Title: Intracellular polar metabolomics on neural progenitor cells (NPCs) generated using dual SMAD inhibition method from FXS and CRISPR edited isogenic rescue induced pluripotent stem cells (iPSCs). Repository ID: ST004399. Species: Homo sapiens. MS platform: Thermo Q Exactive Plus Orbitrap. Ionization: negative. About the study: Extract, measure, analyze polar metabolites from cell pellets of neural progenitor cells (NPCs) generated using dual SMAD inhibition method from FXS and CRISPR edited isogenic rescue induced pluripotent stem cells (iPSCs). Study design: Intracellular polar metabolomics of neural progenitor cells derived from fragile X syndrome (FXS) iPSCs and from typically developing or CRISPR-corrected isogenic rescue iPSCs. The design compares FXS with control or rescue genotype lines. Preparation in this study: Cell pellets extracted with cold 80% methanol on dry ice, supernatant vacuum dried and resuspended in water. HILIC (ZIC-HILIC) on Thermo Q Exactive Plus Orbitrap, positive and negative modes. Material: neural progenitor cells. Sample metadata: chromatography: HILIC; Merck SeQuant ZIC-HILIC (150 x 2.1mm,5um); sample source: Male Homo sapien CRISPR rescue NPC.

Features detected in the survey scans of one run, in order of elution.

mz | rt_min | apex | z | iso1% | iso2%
269.116 | 8.74 | 1.1e5 | - | - | -
259.095 | 8.74 | 9.5e4 | - | - | -
238.084 | 8.74 | 9.4e4 | - | - | -
282.110 | 8.74 | 8.8e4 | - | - | -
229.072 | 8.74 | 8.4e4 | - | - | -
226.109 | 8.74 | 8.1e4 | - | - | -
258.100 | 8.74 | 7.6e4 | - | - | -
267.072 | 8.74 | 9.2e4 | - | - | -
174.050 | 8.76 | 7.6e5 | - | - | -
174.027 | 8.76 | 4.6e5 | - | - | -
174.055 | 8.76 | 4.6e5 | - | - | -
174.060 | 8.76 | 3.4e5 | - | - | -
171.102 | 8.76 | 1.3e5 | - | - | -
202.003 | 8.76 | 1.2e5 | - | - | -
243.075 | 8.76 | 1.1e5 | - | - | -
301.065 | 8.76 | 9.7e4 | - | - | -
330.115 | 8.76 | 8.3e4 | - | - | -
695.245 | 8.77 | 9.1e4 | 1 | 25 | -
173.966 | 8.79 | 5.2e5 | - | - | -
351.094 | 8.79 | 1.5e5 | - | - | -
226.048 | 8.79 | 1.4e5 | - | - | -
278.047 | 8.79 | 1.4e5 | - | - | -
280.036 | 8.81 | 8.3e5 | 1 | 6 | -
89.042 | 8.81 | 3.1e5 | - | - | -
548.191 | 8.81 | 2.2e5 | 1 | 23 | 5
218.035 | 8.81 | 2.0e5 | - | - | -
427.125 | 8.81 | 1.9e5 | 1 | 9 | -
205.159 | 8.81 | 1.7e5 | - | - | -
116.006 | 8.81 | 1.3e5 | - | - | -
98.973 | 8.81 | 1.3e5 | - | - | -
126.055 | 8.81 | 1.3e5 | - | - | -
157.032 | 8.81 | 1.1e5 | - | - | -
343.091 | 8.81 | 9.5e4 | - | - | -
150.041 | 8.81 | 8.3e4 | - | - | -
228.064 | 8.83 | 4.7e5 | 1 | 2 | -
175.062 | 8.83 | 3.5e5 | - | - | -
132.023 | 8.83 | 2.6e5 | - | - | -
160.061 | 8.83 | 2.6e5 | - | - | -
210.078 | 8.83 | 1.5e5 | - | - | -
177.040 | 8.83 | 1.4e5 | - | - | -
213.089 | 8.83 | 1.3e5 | - | - | -
121.032 | 8.83 | 1.2e5 | - | - | -
163.049 | 8.83 | 8.8e4 | - | - | -
249.055 | 8.86 | 2.8e5 | 1 | 17 | -
160.051 | 8.86 | 1.8e5 | - | - | -
214.073 | 8.86 | 1.5e5 | - | - | -
292.030 | 8.86 | 1.3e5 | - | - | -
315.096 | 8.86 | 1.2e5 | - | - | -
167.034 | 8.86 | 1.2e5 | - | - | -
123.992 | 8.86 | 1.1e5 | - | - | -
185.082 | 8.86 | 1.1e5 | - | - | -
162.022 | 8.86 | 9.6e4 | - | - | -
153.066 | 8.86 | 9.2e4 | - | - | -
96.976 | 8.88 | 5.4e5 | - | - | -
300.049 | 8.88 | 4.4e5 | - | - | -
71.012 | 8.88 | 4.3e5 | - | - | -
291.038 | 8.88 | 2.9e5 | - | - | -
123.901 | 8.88 | 1.1e5 | - | - | -
246.063 | 8.88 | 9.7e4 | - | - | -
186.040 | 8.90 | 2.1e5 | - | - | -
154.011 | 8.90 | 1.5e5 | - | - | -
348.039 | 8.90 | 1.2e5 | 1 | 11 | -
287.050 | 8.90 | 9.5e4 | 1 | 9 | -
334.126 | 8.93 | 4.2e5 | 1 | 14 | 3
173.008 | 8.93 | 3.5e5 | - | - | -
162.040 | 8.93 | 3.4e5 | - | - | -
132.025 | 8.93 | 2.0e5 | - | - | -
236.077 | 8.93 | 1.5e5 | - | - | -
169.097 | 8.93 | 1.4e5 | - | - | -
272.054 | 8.93 | 1.3e5 | - | - | -
131.980 | 8.93 | 1.2e5 | - | - | -
90.970 | 8.95 | 3.7e5 | - | - | -
217.083 | 8.95 | 2.1e5 | - | - | -
176.056 | 8.95 | 8.7e4 | - | - | -
120.995 | 8.95 | 8.7e4 | - | - | -
187.097 | 8.95 | 8.4e4 | - | - | -
203.019 | 8.95 | 7.6e4 | - | - | -
154.086 | 8.95 | 7.5e4 | - | - | -
269.089 | 8.95 | 7.4e4 | - | - | -
161.008 | 8.95 | 7.4e4 | - | - | -
215.067 | 8.98 | 1.8e5 | - | - | -
247.093 | 8.98 | 1.2e5 | - | - | -
144.056 | 8.98 | 1.1e5 | - | - | -
173.957 | 8.98 | 8.4e4 | - | - | -
279.066 | 8.98 | 8.2e4 | - | - | -
308.099 | 9.00 | 6.3e5 | 1 | 14 | -
249.985 | 9.00 | 3.2e5 | 1 | 4 | -
204.051 | 9.00 | 2.7e5 | - | - | -
363.983 | 9.00 | 2.0e5 | 1 | 10 | -
248.983 | 9.00 | 1.4e5 | - | - | -
146.071 | 9.00 | 1.3e5 | - | - | -
144.029 | 9.00 | 1.1e5 | - | - | -
236.023 | 9.00 | 1.0e5 | - | - | -
140.071 | 9.00 | 9.6e4 | - | - | -
174.066 | 9.00 | 8.9e4 | - | - | -
172.969 | 9.00 | 8.0e4 | - | - | -
166.017 | 9.00 | 8.0e4 | - | - | -
212.094 | 9.00 | 7.5e4 | - | - | -
498.232 | 9.00 | 1.0e5 | 1 | 24 | -
259.022 | 9.02 | 5.6e5 | - | - | -
146.027 | 9.02 | 3.8e5 | - | - | -
454.572 | 9.02 | 2.5e5 | 2 | 30 | -
192.013 | 9.02 | 2.1e5 | - | - | -
206.012 | 9.02 | 1.8e5 | - | - | -
165.018 | 9.02 | 1.3e5 | - | - | -
381.044 | 9.02 | 1.1e5 | - | - | -
238.039 | 9.02 | 1.1e5 | - | - | -
382.551 | 9.02 | 1.1e5 | - | - | -
362.032 | 9.02 | 1.1e5 | 1 | 28 | -
84.044 | 9.02 | 8.5e4 | - | - | -
191.996 | 9.02 | 8.4e4 | - | - | -
134.041 | 9.02 | 8.0e4 | - | - | -
150.041 | 9.02 | 7.9e4 | - | - | -
180.033 | 9.02 | 7.6e4 | - | - | -
504.000 | 9.03 | 1.0e5 | 1 | 17 | -
346.056 | 9.03 | 8.8e4 | 1 | 13 | -
80.964 | 9.05 | 5.7e5 | - | - | -
157.013 | 9.05 | 4.6e5 | - | - | -
260.023 | 9.05 | 1.9e5 | - | - | -
337.000 | 9.05 | 1.2e5 | - | - | -
143.070 | 9.05 | 9.5e4 | - | - | -
185.111 | 9.05 | 9.0e4 | - | - | -
427.026 | 9.05 | 3.7e5 | - | - | -
96.976 | 9.07 | 6.2e5 | - | - | -
99.007 | 9.07 | 5.1e5 | - | - | -
103.039 | 9.07 | 3.7e5 | - | - | -
487.100 | 9.07 | 2.9e5 | 1 | 15 | -
94.976 | 9.07 | 1.6e5 | - | - | -
94.983 | 9.07 | 1.4e5 | - | - | -
313.044 | 9.07 | 1.4e5 | - | - | -
151.039 | 9.07 | 1.2e5 | - | - | -
288.006 | 9.07 | 1.1e5 | - | - | -
90.008 | 9.09 | 5.9e5 | - | - | -
323.029 | 9.09 | 5.0e5 | 1 | 13 | -
428.027 | 9.09 | 2.7e5 | - | - | -
116.024 | 9.09 | 2.5e5 | - | - | -
120.980 | 9.09 | 1.3e5 | - | - | -
196.062 | 9.09 | 1.3e5 | - | - | -
251.003 | 9.09 | 1.2e5 | - | - | -
261.038 | 9.09 | 9.8e4 | - | - | -
230.104 | 9.09 | 9.2e4 | - | - | -
134.041 | 9.09 | 8.9e4 | - | - | -
181.050 | 9.09 | 8.8e4 | - | - | -
203.056 | 9.09 | 8.7e4 | - | - | -
232.010 | 9.09 | 8.6e4 | - | - | -
328.981 | 9.09 | 8.4e4 | - | - | -
126.018 | 9.09 | 7.4e4 | - | - | -
421.065 | 9.10 | 9.2e4 | - | - | -
111.008 | 9.12 | 6.7e5 | - | - | -
360.016 | 9.12 | 6.3e5 | - | - | -
80.964 | 9.12 | 5.9e5 | - | - | -
192.017 | 9.12 | 2.2e5 | - | - | -
684.052 | 9.12 | 8.5e5 | 1 | 24 | 6
91.029 | 9.14 | 7.3e5 | - | - | -
280.104 | 9.14 | 4.4e5 | 1 | 11 | -
130.022 | 9.14 | 2.5e5 | - | - | -
113.034 | 9.14 | 1.9e5 | - | - | -
139.006 | 9.14 | 1.4e5 | - | - | -
205.072 | 9.14 | 1.2e5 | - | - | -
317.028 | 9.14 | 1.2e5 | - | - | -
494.047 | 9.14 | 9.4e4 | - | - | -
563.068 | 9.14 | 8.1e4 | 1 | 28 | -
345.023 | 9.15 | 9.1e4 | - | - | -
282.039 | 9.15 | 7.7e4 | - | - | -
228.957 | 9.16 | 6.0e5 | - | - | -
350.055 | 9.16 | 5.2e5 | 1 | 18 | -
628.058 | 9.16 | 3.1e5 | 1 | 22 | -
154.050 | 9.16 | 1.9e5 | - | - | -
207.014 | 9.16 | 1.9e5 | - | - | -
135.055 | 9.16 | 1.6e5 | - | - | -
189.003 | 9.16 | 1.3e5 | - | - | -
265.148 | 9.16 | 1.2e5 | - | - | -
135.011 | 9.16 | 1.0e5 | - | - | -
340.974 | 9.16 | 9.1e4 | - | - | -
380.945 | 9.17 | 2.0e5 | 1 | 10 | -
243.099 | 9.17 | 1.3e5 | - | - | -
174.946 | 9.19 | 8.3e5 | - | - | -
398.956 | 9.19 | 7.2e5 | 1 | 10 | 6
124.039 | 9.19 | 6.6e5 | - | - | -
384.964 | 9.19 | 2.7e5 | 1 | 9 | -
137.939 | 9.19 | 1.4e5 | - | - | -
203.019 | 9.19 | 1.2e5 | - | - | -
278.034 | 9.19 | 1.1e5 | - | - | -
248.965 | 9.19 | 9.3e4 | - | - | -
416.966 | 9.19 | 8.2e4 | - | - | -
379.028 | 9.19 | 7.1e5 | 1 | 9 | 5
460.086 | 9.19 | 2.3e5 | 1 | 16 | -
322.044 | 9.19 | 1.3e5 | - | - | -
247.967 | 9.19 | 8.7e4 | - | - | -
402.974 | 9.19 | 7.5e4 | - | - | -
91.029 | 9.21 | 8.1e5 | - | - | -
99.007 | 9.21 | 7.3e5 | - | - | -
74.023 | 9.21 | 5.3e5 | - | - | -
82.040 | 9.21 | 4.6e5 | - | - | -
258.038 | 9.21 | 4.6e5 | 1 | 5 | -
124.050 | 9.21 | 4.4e5 | - | - | -
165.039 | 9.21 | 4.1e5 | - | - | -
99.019 | 9.21 | 2.7e5 | - | - | -
160.051 | 9.21 | 2.5e5 | - | - | -
203.067 | 9.21 | 2.0e5 | - | - | -
